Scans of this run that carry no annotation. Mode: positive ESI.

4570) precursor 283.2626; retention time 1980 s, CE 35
over 60%	247.1620
25 to 60%	265.1924
5 to 25%	89.1190, 132.8746, 134.9804, 148.9911, 163.1120, 171.9858, 177.1031, 227.1815, 241.1385, 242.0587, 255.3059
up to 5%	128.9988, 183.1759, 237.2164

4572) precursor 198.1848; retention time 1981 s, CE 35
over 60%	83.0005, 95.0278, 111.0080, 120.9840, 156.9603, 180.1504
25 to 60%	92.9298, 99.9010, 124.9717, 128.1511, 181.0311
5 to 25%	66.9295, 71.0386, 113.9816, 135.1333, 138.1683, 139.9550, 141.9116, 163.1286, 178.0447
up to 5%	72.0215, 85.9500, 94.0032, 109.9244

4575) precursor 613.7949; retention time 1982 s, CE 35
over 60%	541.9386, 567.7963, 579.6474, 596.3249
25 to 60%	271.9121, 344.1401, 381.3917, 422.4628, 442.3329, 587.2800
5 to 25%	415.2052, 465.9219, 555.5567, 595.5684

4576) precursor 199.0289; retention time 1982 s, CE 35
over 60%	157.9973
25 to 60%	110.9566
5 to 25%	70.9450, 80.9959, 83.0255, 85.9294, 97.0724, 107.1242, 124.0494, 181.1780
up to 5%	82.0350, 93.0592, 100.1077, 127.9431, 135.0646, 153.0582, 163.0458

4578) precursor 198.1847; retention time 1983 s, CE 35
over 60%	82.9617, 96.9929, 120.9489, 180.0373
25 to 60%	110.0973, 110.9952, 113.9322, 124.9158, 139.1185, 156.8772
5 to 25%	68.9062, 92.9007, 95.1179, 99.9439, 109.1254, 122.1322, 135.1176, 155.9600
up to 5%	128.0589

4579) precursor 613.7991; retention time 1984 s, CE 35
over 60%	507.0151
25 to 60%	502.1547
5 to 25%	414.9002, 593.0118

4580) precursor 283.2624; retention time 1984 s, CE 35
over 60%	265.1782
25 to 60%	247.2270
5 to 25%	94.9922, 132.9321, 134.9958, 163.2096, 176.9300, 191.1573, 195.0512, 213.2339, 237.1747, 241.1186, 242.0830
up to 5%	164.7973, 227.1244

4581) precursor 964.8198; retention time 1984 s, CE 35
over 60%	919.2785
25 to 60%	937.4152

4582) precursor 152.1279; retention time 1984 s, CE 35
over 60%	135.0740
up to 5%	122.8677

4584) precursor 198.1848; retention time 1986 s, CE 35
over 60%	82.9918, 96.9700, 121.0226
25 to 60%	81.0022, 92.9072, 94.9117, 107.1067, 111.0227, 114.1435, 124.1208, 154.1214, 156.8856
5 to 25%	66.9440, 72.0887, 73.9805, 85.0875, 86.0072, 98.9907, 100.0365, 109.0677, 128.0731, 135.1402, 135.8199, 142.0153, 161.0025, 163.1330, 170.0925, 180.0819, 180.8505
up to 5%	64.8857, 78.9023, 176.9267

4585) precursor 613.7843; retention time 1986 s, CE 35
over 60%	515.0024
25 to 60%	155.3703
5 to 25%	415.4294, 596.5546

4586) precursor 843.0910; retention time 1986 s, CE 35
over 60%	822.2618
25 to 60%	770.2319
5 to 25%	440.5056, 824.4510

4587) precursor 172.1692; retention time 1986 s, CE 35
over 60%	130.8149
5 to 25%	136.5552, 143.6880, 151.5585, 153.9370

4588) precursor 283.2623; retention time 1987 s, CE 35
over 60%	265.1842
25 to 60%	149.0854, 247.1049
5 to 25%	133.0515, 153.1419, 195.1064, 213.1079, 239.1263, 243.2599
up to 5%	191.0589, 209.1893

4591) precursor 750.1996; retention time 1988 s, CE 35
over 60%	307.2704, 736.6043
25 to 60%	738.6066
5 to 25%	708.8523

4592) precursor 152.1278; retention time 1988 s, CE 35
over 60%	134.9673
5 to 25%	133.8609

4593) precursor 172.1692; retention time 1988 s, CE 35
over 60%	130.9246
5 to 25%	60.0493, 144.0583, 154.0942
up to 5%	131.8712

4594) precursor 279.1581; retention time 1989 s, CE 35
over 60%	166.9774
5 to 25%	149.0051, 237.7930, 243.2062

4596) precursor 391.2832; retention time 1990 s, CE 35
over 60%	148.9880, 280.0449
25 to 60%	150.0338, 166.9920, 279.0201
5 to 25%	168.0403, 337.3041, 347.0956, 351.0315, 368.7598, 375.2917
up to 5%	188.0017, 324.6617, 332.8026, 357.3061

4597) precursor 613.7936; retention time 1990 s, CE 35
over 60%	596.7175

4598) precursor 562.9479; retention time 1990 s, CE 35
over 60%	516.9577, 540.4118
25 to 60%	193.9293, 321.2614, 363.7725, 545.3421

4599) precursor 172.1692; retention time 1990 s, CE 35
over 60%	154.1027
5 to 25%	58.0098, 72.8789, 89.9536, 112.1498, 125.9122, 142.0833, 148.9828, 155.0348, 163.0033
up to 5%	83.0049, 94.1087, 113.9757, 127.8853, 135.8301, 143.8935

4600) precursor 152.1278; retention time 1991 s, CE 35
over 60%	134.9643

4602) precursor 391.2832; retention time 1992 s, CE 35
over 60%	148.9683
25 to 60%	150.0557, 166.9068, 280.2218, 374.0485
5 to 25%	167.8896, 242.2325, 260.7622, 261.7454, 269.2580, 296.1891, 316.1790, 347.2602, 367.2802, 376.0401

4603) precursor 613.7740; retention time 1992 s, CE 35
over 60%	275.2004, 568.4937
25 to 60%	377.3688, 566.1844
5 to 25%	375.4010

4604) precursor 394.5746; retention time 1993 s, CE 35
over 60%	322.8685, 353.0752, 375.9106, 377.0612
25 to 60%	159.1337, 235.9693, 280.8012, 298.7540, 353.8987, 359.1775, 365.0308
5 to 25%	237.1092, 242.2464, 338.3888

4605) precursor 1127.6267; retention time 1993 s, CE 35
over 60%	341.0757, 1107.2998
25 to 60%	487.3578, 666.9104

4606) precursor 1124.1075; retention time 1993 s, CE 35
over 60%	1055.5813, 1095.7188
25 to 60%	598.7028, 1033.3127, 1065.7422

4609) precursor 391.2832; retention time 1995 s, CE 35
over 60%	148.9024, 150.0797, 278.9745, 279.9210
25 to 60%	168.0454, 350.4299
5 to 25%	166.9945, 255.1413, 260.8201, 261.7448, 266.0397, 311.3032, 314.2297, 345.8400, 347.1055, 360.6635, 380.3308, 384.9920
up to 5%	238.2340, 321.9531, 333.1069

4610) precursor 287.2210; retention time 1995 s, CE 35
over 60%	170.0632, 199.0205, 224.9670, 246.1235
25 to 60%	149.1710, 188.0557, 223.1698, 228.0699, 241.2415
5 to 25%	161.0195, 243.0273, 258.8765

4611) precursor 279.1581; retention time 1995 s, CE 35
over 60%	205.0164
25 to 60%	149.0186, 166.9622
5 to 25%	233.1061, 261.1426
up to 5%	221.2074, 237.8085

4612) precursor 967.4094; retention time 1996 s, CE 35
over 60%	954.4247
25 to 60%	936.5775
5 to 25%	408.4144, 950.7228

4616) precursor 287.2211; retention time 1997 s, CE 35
over 60%	225.1367, 269.2231
25 to 60%	128.8514, 246.1752, 270.0670
5 to 25%	108.9800, 125.0238, 162.9293, 171.0990, 175.0642, 199.0182, 241.0386, 243.1124

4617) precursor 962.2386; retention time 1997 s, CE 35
over 60%	906.4500, 943.9373

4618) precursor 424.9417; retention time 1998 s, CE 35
over 60%	379.0651, 406.6785, 407.4843
25 to 60%	158.9783, 183.0525, 281.6902, 321.9553
5 to 25%	162.8795, 211.1712, 258.9877, 311.9388, 342.9556, 374.1106, 392.8142, 413.2226

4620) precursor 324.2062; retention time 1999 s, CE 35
over 60%	268.1758

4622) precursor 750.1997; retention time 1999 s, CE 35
over 60%	732.9532
25 to 60%	732.0737
5 to 25%	622.8464, 681.8730

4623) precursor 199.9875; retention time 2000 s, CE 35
over 60%	158.9248

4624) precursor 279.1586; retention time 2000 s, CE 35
over 60%	204.8665
25 to 60%	204.1726
5 to 25%	234.9608, 237.0643

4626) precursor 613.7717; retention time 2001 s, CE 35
over 60%	371.3176, 442.2056, 570.0427
25 to 60%	236.9659, 512.4114, 537.8953, 593.1788
5 to 25%	477.1533, 500.7748, 584.6063, 595.8223

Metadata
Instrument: LTQ-FT (Thermo Fisher Scientific)
Sample: blank or medium control
Data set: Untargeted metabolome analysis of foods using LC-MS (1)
